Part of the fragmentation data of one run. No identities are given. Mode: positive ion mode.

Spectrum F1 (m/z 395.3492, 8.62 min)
**LARGE (above 20% of base peak)** 395.353
**SMALL (below 20%)** 80.947; 90.976; 152.007; 158.965; 184.889; 211.245; 226.952; 250.118; 264.924; 314.962; 337.110; 381.161; 393.207

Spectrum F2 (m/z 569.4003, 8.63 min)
**LARGE (above 20% of base peak)** 81.032; 117.093; 157.136; 175.128; 215.146; 244.171; 247.826; 273.149; 282.285; 284.812; 286.187; 291.216; 300.292; 371.241

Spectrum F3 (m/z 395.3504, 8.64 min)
**LARGE (above 20% of base peak)** 377.331; 395.353
**SMALL (below 20%)** 158.963; 169.092; 171.096; 227.197; 239.094; 281.189; 284.807; 333.315; 355.036; 377.394; 393.207; 393.280

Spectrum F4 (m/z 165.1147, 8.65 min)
**LARGE (above 20% of base peak)** 124.086; 165.112
**SMALL (below 20%)** 83.063; 84.046; 106.064; 111.007; 125.071; 125.084; 137.115; 148.086

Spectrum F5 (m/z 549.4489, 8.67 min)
**LARGE (above 20% of base peak)** 549.455
**SMALL (below 20%)** 97.066; 117.092; 168.035; 175.135; 184.886; 190.901; 287.179; 298.347; 337.113; 383.153; 546.357; 546.473; 547.401

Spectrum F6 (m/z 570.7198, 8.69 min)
**LARGE (above 20% of base peak)** 570.721
**SMALL (below 20%)** 115.078; 117.092; 186.126; 197.086; 215.152; 235.970; 244.170; 295.898; 301.901; 337.049; 346.789; 495.855; 515.474

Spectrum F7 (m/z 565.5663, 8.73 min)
**LARGE (above 20% of base peak)** 281.286; 282.276; 299.303; 310.311; 562.322; 563.381; 565.562
**SMALL (below 20%)** 198.255; 264.266; 283.282; 309.334; 337.102; 525.840; 563.336

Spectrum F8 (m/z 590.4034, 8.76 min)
**LARGE (above 20% of base peak)** 587.549; 588.556; 590.401
**SMALL (below 20%)** 81.031; 101.095; 215.145; 233.178; 583.068; 588.426

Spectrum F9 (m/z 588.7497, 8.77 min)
**LARGE (above 20% of base peak)** 81.032; 117.090; 175.139; 226.951; 233.174; 244.170; 267.180; 299.134; 380.247; 586.409
**SMALL (below 20%)** 273.188; 331.213; 350.827; 586.475

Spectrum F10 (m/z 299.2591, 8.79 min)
**LARGE (above 20% of base peak)** 184.888
**SMALL (below 20%)** 133.103; 162.906; 177.170; 192.874; 215.873; 231.059; 233.025; 240.158; 252.883; 253.139; 281.180; 282.279; 283.224

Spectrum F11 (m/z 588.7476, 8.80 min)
**LARGE (above 20% of base peak)** 81.030; 115.073; 117.091; 157.103; 175.133; 186.126; 215.148; 233.174; 244.170; 267.840; 305.878; 389.249; 583.071
**SMALL (below 20%)** 267.169

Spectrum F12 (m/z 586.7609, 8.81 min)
**LARGE (above 20% of base peak)** 81.032; 101.094; 117.090; 175.134; 186.121; 215.147; 247.829; 273.187; 299.139; 331.127; 447.307; 505.327; 525.362; 583.394

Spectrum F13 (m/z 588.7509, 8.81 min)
**LARGE (above 20% of base peak)** 81.031; 99.082; 117.090; 175.133; 186.126; 233.165; 244.168; 247.831; 287.192; 300.149; 302.216; 305.870; 331.201; 588.758

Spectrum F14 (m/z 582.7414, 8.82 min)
**LARGE (above 20% of base peak)** 81.030; 111.119; 117.093; 175.130; 184.893; 186.127; 195.978; 215.139; 235.963; 264.235; 279.236; 281.243; 282.249; 299.310

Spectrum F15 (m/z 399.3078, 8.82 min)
**LARGE (above 20% of base peak)** 399.307
**SMALL (below 20%)** 83.062; 90.980; 109.063; 111.115; 182.896; 184.879; 191.910; 201.106; 222.800; 302.160; 332.951; 337.108; 383.038

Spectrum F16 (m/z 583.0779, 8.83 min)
**LARGE (above 20% of base peak)** 81.032; 108.087; 111.084; 117.091; 139.150; 157.105; 186.124; 215.149; 279.233; 281.003; 282.255; 299.143; 331.230; 581.343

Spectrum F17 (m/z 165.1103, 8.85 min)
**LARGE (above 20% of base peak)** 107.061; 124.086; 165.112
**SMALL (below 20%)** 109.027; 123.073; 123.091; 124.053; 125.073; 138.079; 148.090; 149.070; 149.108

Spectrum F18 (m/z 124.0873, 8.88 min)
**LARGE (above 20% of base peak)** 124.087
**SMALL (below 20%)** 83.060

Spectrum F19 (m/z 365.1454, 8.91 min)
**LARGE (above 20% of base peak)** 90.978; 123.046; 135.003; 158.964; 164.115; 181.085; 184.899; 220.098; 226.954; 269.093; 307.154; 363.154
**SMALL (below 20%)** 95.082; 265.144

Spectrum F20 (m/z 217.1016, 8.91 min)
**LARGE (above 20% of base peak)** 217.105
**SMALL (below 20%)** 80.949; 90.978; 124.039; 159.090; 173.105; 176.112; 189.118; 198.149; 213.117

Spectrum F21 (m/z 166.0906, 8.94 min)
**LARGE (above 20% of base peak)** 124.087
**SMALL (below 20%)** 125.070; 125.087; 149.072

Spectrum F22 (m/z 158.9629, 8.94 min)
**LARGE (above 20% of base peak)** 90.975
**SMALL (below 20%)** 108.987; 116.128

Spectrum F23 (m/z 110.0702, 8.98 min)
**LARGE (above 20% of base peak)** 106.014; 110.071
**SMALL (below 20%)** 87.006; 97.012

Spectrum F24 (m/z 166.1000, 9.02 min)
**LARGE (above 20% of base peak)** 124.088; 166.098
**SMALL (below 20%)** 84.044; 124.062; 125.089; 148.088

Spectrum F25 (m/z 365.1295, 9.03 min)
**LARGE (above 20% of base peak)** 365.134
**SMALL (below 20%)** 87.042; 90.975; 158.965; 170.013; 184.886; 195.122; 226.952; 227.951; 244.080; 252.881; 277.141; 311.126; 363.176

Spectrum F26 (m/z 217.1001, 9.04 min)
**LARGE (above 20% of base peak)** 80.952; 90.976; 158.062; 173.994; 174.106; 175.098; 175.130; 176.116; 177.097

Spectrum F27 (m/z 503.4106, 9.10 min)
**LARGE (above 20% of base peak)** 501.338; 503.411
**SMALL (below 20%)** 101.072; 107.963; 147.013; 148.016; 176.067; 218.045; 242.050; 315.222; 334.028; 434.765; 465.315; 498.906

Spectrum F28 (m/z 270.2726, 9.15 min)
**LARGE (above 20% of base peak)** 184.902; 230.144; 231.120; 257.883
**SMALL (below 20%)** 83.020; 95.085; 104.008; 126.065; 148.087; 149.069; 184.886; 212.093; 228.155; 257.090

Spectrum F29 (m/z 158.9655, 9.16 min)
**LARGE (above 20% of base peak)** 90.977
**SMALL (below 20%)** 130.062; 132.061; 158.966

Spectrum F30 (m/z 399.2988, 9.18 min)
**LARGE (above 20% of base peak)** 133.096; 162.022; 177.049; 184.886; 186.891; 233.024; 253.946; 284.805; 284.834; 302.826; 309.916; 311.186; 397.196; 397.235

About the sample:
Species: Homo sapiens
MS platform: impact
Preparation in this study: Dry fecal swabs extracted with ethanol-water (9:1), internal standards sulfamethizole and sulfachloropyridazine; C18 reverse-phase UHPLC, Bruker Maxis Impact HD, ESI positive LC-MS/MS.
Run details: time: day 0; material: feces; method: C18 reverse phase, ESI positive, Maxis Impact HD; extract: ethanol-water (9:1); clinical group: healthy
Data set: Malawi Legume Study
Accession: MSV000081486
